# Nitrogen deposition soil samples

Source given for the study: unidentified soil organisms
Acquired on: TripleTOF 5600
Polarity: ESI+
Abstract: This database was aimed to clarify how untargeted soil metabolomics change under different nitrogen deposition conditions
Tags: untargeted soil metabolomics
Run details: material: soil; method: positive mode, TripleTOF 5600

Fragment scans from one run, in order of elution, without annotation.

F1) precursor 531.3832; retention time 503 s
intense, above 20% of base peak: 531.382 / 119.085. moderate, 5-20%: 133.066 / 224.124 / 252.159. faint, below 5%: 252.238 / 67.054 / 263.119 / 91.054 / 81.068.

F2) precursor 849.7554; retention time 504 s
intense, above 20% of base peak: 570.504 / 430.872 / 571.007 / 431.373 / 439.878. moderate, 5-20%: 291.244 / 571.030 / 430.893.

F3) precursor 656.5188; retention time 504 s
intense, above 20% of base peak: 377.265 / 302.248. moderate, 5-20%: 656.514 / 585.469 / 195.125. faint, below 5%: 621.440 / 377.326 / 585.438 / 295.233.

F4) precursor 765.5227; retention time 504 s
intense, above 20% of base peak: 765.514 / 314.277 / 313.275 / 747.522 / 413.201. moderate, 5-20%: 486.317 / 486.346 / 314.294 / 694.517 / 123.119 / 486.292 / 485.342 / 109.101. faint, below 5%: 121.102.

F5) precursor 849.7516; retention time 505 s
intense, above 20% of base peak: 570.497 / 430.869 / 570.999 / 291.248. moderate, 5-20%: 300.263 / 291.754 / 431.371 / 571.016 / 832.565 / 439.880 / 337.195 / 300.750 / 291.273. faint, below 5%: 430.844.

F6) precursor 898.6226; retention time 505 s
intense, above 20% of base peak: 863.596 / 845.585 / 881.592 / 809.563 / 340.215 / 845.615 / 411.309 / 619.446 / 898.619 / 881.641 / 863.562 / 375.286 / 881.561. moderate, 5-20%: 827.592 / 457.427 / 421.392 / 845.543 / 827.551 / 439.407 / 339.217 / 619.391 / 619.482 / 421.410 / 397.295 / 393.298 / 335.256 / 338.207. faint, below 5%: 309.206.

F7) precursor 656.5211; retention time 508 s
intense, above 20% of base peak: 377.266 / 302.242. moderate, 5-20%: 621.479. faint, below 5%: 121.104 / 467.349 / 377.194 / 302.145 / 279.238.

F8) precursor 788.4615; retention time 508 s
intense, above 20% of base peak: 429.319 / 411.313. moderate, 5-20%: 145.050 / 509.388 / 735.533 / 609.378 / 302.239 / 447.333 / 753.554 / 429.286. faint, below 5%: 280.274 / 109.030 / 85.030 / 127.036 / 430.329 / 285.289 / 337.267 / 591.376 / 83.087 / 111.115.

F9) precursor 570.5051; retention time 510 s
intense, above 20% of base peak: 291.242 / 302.239 / 303.246 / 291.744. moderate, 5-20%: 371.227 / 535.417 / 300.253 / 163.075 / 430.885 / 230.251 / 81.069 / 430.866 / 107.055 / 69.071 / 152.118 / 133.062.

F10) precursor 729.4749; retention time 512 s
intense, above 20% of base peak: 712.455 / 703.449 / 703.951 / 367.234 / 272.161 / 712.953 / 726.476 / 545.254 / 605.277 / 342.242 / 698.443 / 286.174 / 427.295 / 450.325 / 712.972 / 450.374. moderate, 5-20%: 254.149 / 450.297 / 616.414 / 197.126 / 171.113 / 449.282 / 693.618 / 623.299 / 242.149 / 381.243 / 713.443 / 302.248.

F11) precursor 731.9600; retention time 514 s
intense, above 20% of base peak: 714.452 / 723.448 / 714.942 / 453.354 / 705.436 / 705.928 / 342.241 / 254.153. moderate, 5-20%: 722.941 / 86.098 / 197.125 / 723.949 / 714.973 / 310.214 / 697.457 / 272.166 / 453.308 / 314.222 / 663.935 / 100.115 / 427.295 / 425.272 / 694.474 / 666.397 / 629.392 / 593.392 / 494.362 / 479.292.

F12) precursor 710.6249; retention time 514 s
intense, above 20% of base peak: 413.361. moderate, 5-20%: 413.387 / 710.619 / 413.318 / 263.236 / 675.516 / 692.534 / 303.307. faint, below 5%: 693.473 / 364.363 / 109.101 / 321.315 / 407.281.

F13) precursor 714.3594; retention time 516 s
intense, above 20% of base peak: 696.621 / 163.077 / 325.139 / 145.072 / 107.052 / 197.131 / 507.358 / 161.092. moderate, 5-20%: 147.080 / 714.355 / 133.063 / 133.078 / 297.239.

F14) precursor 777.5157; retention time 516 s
intense, above 20% of base peak: 777.514. moderate, 5-20%: 723.595 / 397.287 / 441.321 / 409.260. faint, below 5%: 337.249 / 723.635 / 718.629 / 479.328 / 147.081 / 416.328 / 355.240 / 219.172.

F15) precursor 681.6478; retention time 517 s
intense, above 20% of base peak: 645.625 / 381.386 / 681.650 / 663.629 / 364.352. moderate, 5-20%: 663.660 / 645.585. faint, below 5%: 100.115.

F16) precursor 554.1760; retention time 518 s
intense, above 20% of base peak: 355.069 / 371.101 / 281.050 / 266.999 / 223.064 / 207.031. moderate, 5-20%: 73.049 / 297.076. faint, below 5%: 369.927 / 341.005 / 147.065 / 265.023.

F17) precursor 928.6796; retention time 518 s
intense, above 20% of base peak: 911.653 / 794.537 / 776.532 / 594.425 / 509.370 / 663.446. moderate, 5-20%: 396.291 / 681.437 / 924.595 / 827.453 / 681.475 / 924.536 / 593.410 / 767.447 / 924.495 / 857.462. faint, below 5%: 163.077 / 857.492 / 594.396 / 767.413.

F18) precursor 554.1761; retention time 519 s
intense, above 20% of base peak: 355.069 / 371.102 / 281.052 / 223.063 / 266.997 / 207.033. moderate, 5-20%: 73.048. faint, below 5%: 297.079 / 225.043 / 265.018 / 341.021.

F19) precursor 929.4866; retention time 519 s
intense, above 20% of base peak: 929.486 / 767.416. moderate, 5-20%: 912.647 / 795.543 / 777.528. faint, below 5%: 924.522 / 894.677 / 664.448 / 510.369 / 924.574 / 595.430 / 396.287 / 595.411 / 595.461 / 397.286 / 594.404 / 809.418 / 776.530 / 809.477 / 682.461 / 791.432 / 594.430.

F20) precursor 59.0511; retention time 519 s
intense, above 20% of base peak: 43.022. moderate, 5-20%: 59.051 / 41.040 / 42.013.

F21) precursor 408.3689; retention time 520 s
intense, above 20% of base peak: 195.120 / 181.083 / 133.065 / 133.086 / 89.060. moderate, 5-20%: 147.078 / 105.069 / 107.053 / 391.339 / 177.109 / 45.039 / 181.117 / 80.053 / 121.062 / 119.088. faint, below 5%: 87.046 / 81.074.

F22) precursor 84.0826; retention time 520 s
intense, above 20% of base peak: 42.037 / 41.042. moderate, 5-20%: 43.059. faint, below 5%: 41.913 / 57.935.

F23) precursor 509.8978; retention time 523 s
intense, above 20% of base peak: 256.261. moderate, 5-20%: 163.078 / 133.064. faint, below 5%: 145.063 / 107.052 / 105.064.

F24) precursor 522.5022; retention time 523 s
intense, above 20% of base peak: 394.876 / 522.502 / 403.881 / 395.378 / 267.251 / 256.265 / 276.247. moderate, 5-20%: 267.750 / 279.234 / 98.984. faint, below 5%: 267.243.

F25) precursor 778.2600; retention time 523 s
intense, above 20% of base peak: 523.003 / 522.504 / 395.372 / 523.505 / 256.263 / 394.872. moderate, 5-20%: 404.385 / 404.880 / 403.878 / 395.879 / 523.320 / 706.485. faint, below 5%: 539.380 / 523.425 / 433.311 / 742.472 / 725.594 / 394.892.

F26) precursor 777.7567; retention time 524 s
intense, above 20% of base peak: 522.502 / 394.874 / 395.374 / 522.998 / 523.015 / 403.878. faint, below 5%: 404.380.

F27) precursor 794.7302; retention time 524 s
intense, above 20% of base peak: 539.476 / 256.263 / 411.850 / 539.984 / 567.432. moderate, 5-20%: 567.459 / 257.264 / 278.244 / 411.353 / 777.512 / 283.282 / 420.860 / 282.283 / 278.254 / 540.462 / 538.537 / 759.525 / 539.417 / 412.356 / 412.338. faint, below 5%: 776.580 / 539.385 / 539.007 / 568.448 / 421.354 / 258.275.

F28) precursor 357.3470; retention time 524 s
intense, above 20% of base peak: 102.091 / 256.258 / 257.262. moderate, 5-20%: 60.046 / 88.075 / 189.026.

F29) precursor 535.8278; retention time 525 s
intense, above 20% of base peak: 281.051 / 256.261 / 282.276 / 503.087 / 280.259 / 265.250. moderate, 5-20%: 326.965 / 263.233 / 163.146 / 135.115. faint, below 5%: 114.092.

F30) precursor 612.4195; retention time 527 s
intense, above 20% of base peak: 282.280 / 265.250 / 247.243 / 133.063. moderate, 5-20%: 402.986 / 309.245 / 163.073 / 612.426 / 559.459 / 226.218 / 107.052 / 176.985 / 97.105 / 149.134 / 133.057 / 100.075. faint, below 5%: 114.088.

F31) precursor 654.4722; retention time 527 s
intense, above 20% of base peak: 373.175 / 282.282 / 147.081 / 181.091 / 107.050 / 163.073 / 265.254 / 133.067 / 207.102. moderate, 5-20%: 310.312 / 331.144 / 145.065 / 159.082 / 285.120 / 247.241 / 305.266 / 149.057 / 107.088 / 119.082 / 207.118 / 180.145. faint, below 5%: 247.253 / 173.087 / 155.068 / 249.151.

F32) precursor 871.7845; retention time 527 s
intense, above 20% of base peak: 309.239 / 449.875 / 590.501 / 590.444 / 450.372 / 591.005 / 308.744 / 572.439 / 449.378. moderate, 5-20%: 309.739 / 590.002 / 336.199 / 450.879 / 282.276. faint, below 5%: 352.250 / 309.764 / 309.165.

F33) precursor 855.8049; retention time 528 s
intense, above 20% of base peak: 574.536 / 575.031 / 433.899 / 282.282 / 434.401. moderate, 5-20%: 293.263 / 442.905 / 265.251 / 293.764 / 247.239 / 434.921. faint, below 5%: 395.378.

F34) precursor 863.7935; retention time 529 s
intense, above 20% of base peak: 441.886 / 582.521 / 301.251 / 442.388 / 304.260 / 301.755 / 583.019. moderate, 5-20%: 723.169. faint, below 5%: 456.321 / 723.673 / 282.286 / 583.047.

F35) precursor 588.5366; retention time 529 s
intense, above 20% of base peak: 304.262 / 306.269 / 305.264 / 307.268. moderate, 5-20%: 306.292. faint, below 5%: 121.104 / 107.088 / 105.068.

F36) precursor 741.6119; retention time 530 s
intense, above 20% of base peak: 282.277 / 441.354 / 460.290 / 381.315 / 723.558 / 425.356 / 460.339 / 442.326 / 283.283 / 351.311 / 313.282 / 460.390. moderate, 5-20%: 441.363 / 460.358 / 247.243.

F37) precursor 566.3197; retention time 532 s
intense, above 20% of base peak: 284.285 / 283.283 / 285.289 / 282.279. moderate, 5-20%: 267.261 / 248.246 / 266.258 / 249.249 / 247.244 / 265.252. faint, below 5%: 97.102 / 83.087 / 150.137 / 136.121 / 165.162 / 268.263 / 135.118 / 111.117 / 149.133 / 121.101.

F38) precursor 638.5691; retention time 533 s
intense, above 20% of base peak: 282.280 / 339.290 / 265.249. moderate, 5-20%: 603.444 / 599.457 / 323.251 / 95.084 / 247.243 / 109.100 / 353.275 / 132.100 / 603.498 / 265.263. faint, below 5%: 97.068 / 339.320 / 142.122 / 111.116 / 247.233 / 97.100 / 173.130.

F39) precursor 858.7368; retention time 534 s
intense, above 20% of base peak: 415.413 / 379.392 / 577.465. moderate, 5-20%: 397.402 / 361.383. faint, below 5%: 97.101 / 111.116 / 123.116 / 379.428 / 125.133.

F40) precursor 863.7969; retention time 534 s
intense, above 20% of base peak: 441.889 / 582.524 / 301.252 / 583.023 / 442.384. moderate, 5-20%: 301.750 / 845.575 / 442.394 / 828.565 / 828.513 / 846.610 / 723.156. faint, below 5%: 282.276 / 845.538 / 291.199.

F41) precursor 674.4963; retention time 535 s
intense, above 20% of base peak: 282.279 / 393.317 / 639.574 / 674.498 / 621.458 / 375.298 / 358.312 / 638.562 / 603.458 / 267.176 / 375.317. moderate, 5-20%: 638.593 / 393.292 / 639.552 / 393.171 / 639.493 / 393.230 / 229.150 / 467.374 / 657.486 / 656.454 / 313.266 / 81.072 / 181.090 / 227.134 / 353.269 / 135.116 / 307.235.

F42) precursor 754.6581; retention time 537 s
intense, above 20% of base peak: 455.372. moderate, 5-20%: 437.361 / 282.280 / 417.215 / 381.350 / 381.331 / 718.586 / 473.295 / 473.267. faint, below 5%: 719.480 / 455.324 / 161.136 / 363.351 / 473.328.

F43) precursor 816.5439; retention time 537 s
intense, above 20% of base peak: 163.076 / 781.579 / 798.563 / 535.412 / 282.278 / 133.064 / 147.082 / 145.067 / 265.266 / 325.142 / 121.064 / 745.486 / 343.152 / 439.342 / 535.390 / 517.248 / 517.267. moderate, 5-20%: 225.090 / 157.129 / 517.353 / 325.160 / 137.132 / 291.136 / 107.047 / 133.074 / 105.070. faint, below 5%: 223.133 / 207.104.

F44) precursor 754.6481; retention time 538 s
intense, above 20% of base peak: 455.372 / 437.364. moderate, 5-20%: 282.279 / 381.334 / 473.286 / 736.530 / 363.320 / 473.324 / 455.409 / 719.526 / 473.349 / 473.269 / 201.169 / 701.488. faint, below 5%: 417.214 / 361.158 / 754.642 / 737.565 / 455.321 / 719.484 / 718.529 / 473.375 / 283.275 / 245.185 / 736.586.

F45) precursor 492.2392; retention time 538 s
intense, above 20% of base peak: 163.076 / 107.051 / 133.064 / 105.070 / 145.066 / 325.146 / 189.092 / 295.128. moderate, 5-20%: 121.064 / 159.081 / 251.109 / 207.105 / 265.123 / 131.085 / 147.082 / 201.094 / 177.093 / 119.051 / 91.054 / 191.106 / 311.038 / 135.047 / 457.336 / 143.085 / 97.106. faint, below 5%: 325.130 / 221.103.

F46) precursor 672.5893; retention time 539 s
intense, above 20% of base peak: 355.299. moderate, 5-20%: 282.276 / 117.070 / 337.288 / 349.164 / 637.430 / 619.488 / 619.514 / 131.087 / 373.309 / 181.091. faint, below 5%: 257.196 / 109.103 / 225.165 / 163.152 / 183.114 / 81.076 / 655.383.

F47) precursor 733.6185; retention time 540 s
intense, above 20% of base peak: 723.604 / 643.551 / 733.618 / 723.572 / 340.284 / 625.557. moderate, 5-20%: 339.287 / 723.561 / 625.538 / 335.257 / 135.116 / 661.577 / 359.317 / 625.577 / 305.264 / 279.231 / 267.243 / 363.324 / 345.320 / 123.114 / 81.070 / 717.336 / 307.267 / 679.574 / 665.428 / 280.265 / 273.214 / 723.645.

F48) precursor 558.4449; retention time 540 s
intense, above 20% of base peak: 540.465 / 259.156 / 264.273 / 282.282 / 522.460. moderate, 5-20%: 256.259 / 251.232 / 523.436 / 300.285 / 95.084 / 523.399 / 339.282 / 121.100 / 173.139 / 264.197 / 253.210 / 540.422 / 487.463 / 425.333. faint, below 5%: 97.101 / 207.208 / 313.279 / 541.408 / 60.044 / 127.148 / 123.116.

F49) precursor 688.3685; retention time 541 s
intense, above 20% of base peak: 671.336 / 105.071 / 431.225 / 549.266 / 285.167 / 652.581 / 551.282 / 688.371. moderate, 5-20%: 411.217 / 511.258 / 245.099 / 483.194 / 129.058 / 511.228 / 119.050 / 271.134 / 395.220 / 635.521 / 203.092 / 413.220 / 303.183 / 185.102 / 337.128 / 219.086 / 387.348 / 533.270 / 652.606 / 653.467.

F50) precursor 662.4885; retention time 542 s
intense, above 20% of base peak: 627.440 / 627.476 / 644.454 / 282.273 / 381.276 / 644.503. moderate, 5-20%: 609.443 / 121.100 / 645.469 / 161.133 / 207.101 / 179.148 / 627.514 / 627.554 / 533.448 / 111.085 / 363.335. faint, below 5%: 351.247 / 277.219 / 219.214 / 95.087.

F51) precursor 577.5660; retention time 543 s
intense, above 20% of base peak: 397.344 / 282.278 / 270.276 / 296.294. moderate, 5-20%: 279.265 / 247.239 / 415.361 / 273.259 / 265.250. faint, below 5%: 261.255 / 308.293 / 291.267 / 109.101 / 163.147 / 123.113 / 151.152 / 97.101 / 128.105 / 147.112 / 541.455 / 114.091.
